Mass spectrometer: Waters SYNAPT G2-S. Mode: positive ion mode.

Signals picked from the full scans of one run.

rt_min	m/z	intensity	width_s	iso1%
5.87	1175.514	6.2e3	9	-
5.88	891.058	8.8e3	8	-
5.88	1041.012	8.7e3	8	-
5.88	1038.513	8.7e3	8	-
5.88	1176.454	8.2e3	14	77
5.88	1109.250	6.7e3	6	-
5.88	1106.482	5.9e3	6	-
5.88	1109.018	5.0e3	8	-
5.90	1109.195	6.4e3	7	-
5.92	1099.427	8.7e3	12	-
5.92	1102.247	8.6e3	8	-
5.92	1038.571	8.4e3	10	-
5.92	1171.139	6.9e3	8	-
5.92	1106.365	6.9e3	7	-
5.92	1107.716	6.7e3	6	-
5.92	1109.135	6.7e3	6	-
5.92	1110.782	6.4e3	8	101
5.92	1049.459	6.3e3	9	-
5.92	1175.637	6.1e3	9	-
5.92	1049.348	6.0e3	8	-
5.92	1045.181	5.9e3	10	91
5.92	1180.203	5.6e3	6	-
5.92	1180.267	5.6e3	9	-
5.92	1167.766	5.3e3	9	-
5.95	1107.368	9.0e3	12	-
5.95	1107.310	8.8e3	11	-
5.95	1167.011	8.6e3	6	-
5.95	1107.486	7.6e3	9	-
5.95	1177.270	7.2e3	13	-
5.95	1180.393	6.7e3	11	-
5.95	1107.779	6.7e3	15	-
5.95	1175.450	6.7e3	13	-
5.95	1107.958	6.3e3	12	-
5.95	1180.581	6.2e3	9	-
5.95	1106.541	6.2e3	8	-
5.96	1177.081	5.7e3	11	122
6.02	1050.295	5.9e3	10	-
6.03	1192.459	9.5e3	9	-
6.03	1046.795	8.6e3	3	-
6.07	945.713	7.1e3	5	-
6.10	1106.890	4.7e3	9	-
6.12	1050.247	8.9e3	9	-
6.14	982.069	7.8e3	6	-
6.17	995.387	3.2e3	6	-
6.17	985.854	2.8e3	5	-
6.19	1050.512	8.6e3	5	-
6.19	1036.798	7.3e3	6	-
6.19	1037.062	7.2e3	8	-
6.22	995.331	5.8e3	5	-
6.22	1112.375	5.0e3	10	-
6.22	1098.070	3.3e3	9	-
6.22	1040.736	2.5e3	9	-
6.22	1097.423	1.9e3	24	-
6.23	1100.312	8.6e3	7	-
6.23	1101.129	7.5e3	5	-
6.23	177.164	4.3e3	9	-
6.23	1036.509	1.3e3	5	-
6.27	238.144	9.1e3	3	-
6.27	318.136	8.2e3	4	-
6.27	1101.830	6.2e3	5	-
6.27	1121.489	6.0e3	8	-
6.27	985.689	4.4e3	5	-
6.27	1100.952	3.7e3	8	-
6.27	151.112	2.2e3	4	-
6.27	121.101	2.2e3	10	-
6.27	1039.734	1.6e3	5	-
6.27	1190.209	1.5e3	4	-
6.28	985.801	6.3e3	8	-
6.28	1170.701	1.5e3	7	-
6.30	123.117	3.1e3	10	-
6.30	1050.459	1.8e3	7	-
6.32	1189.581	7.3e3	8	-
6.32	1169.760	1.8e3	21	-
6.32	1169.822	1.7e3	16	82
6.32	936.409	1.4e3	15	-
6.32	1100.235	1.1e3	6	-
6.34	425.214	8.7e3	5	-
6.34	933.112	1.5e3	17	-
6.34	1166.827	1.3e3	16	-
6.35	1166.383	4.0e3	9	-
6.35	985.536	1.7e3	8	-
6.35	1097.502	1.3e3	20	-
6.37	237.149	6.9e3	6	-
6.37	1100.474	3.6e3	13	-
6.37	1101.557	1.8e3	6	-
6.37	1166.624	1.3e3	7	-
6.37	1050.794	9.4e2	8	-
6.39	985.908	1.9e3	9	-
6.39	1099.890	1.9e3	13	-
6.39	1039.189	1.3e3	11	-
6.40	1170.567	8.0e3	5	-
6.40	1169.068	6.4e3	5	98
6.40	1169.515	3.9e3	8	205
6.40	1040.233	3.1e3	4	-
6.40	1039.623	2.6e3	9	-
6.40	985.648	2.5e3	18	-
6.42	1098.131	9.1e3	4	-
6.42	1112.311	8.6e3	4	-
6.42	1097.480	6.1e3	10	-
6.42	1097.889	5.6e3	10	-
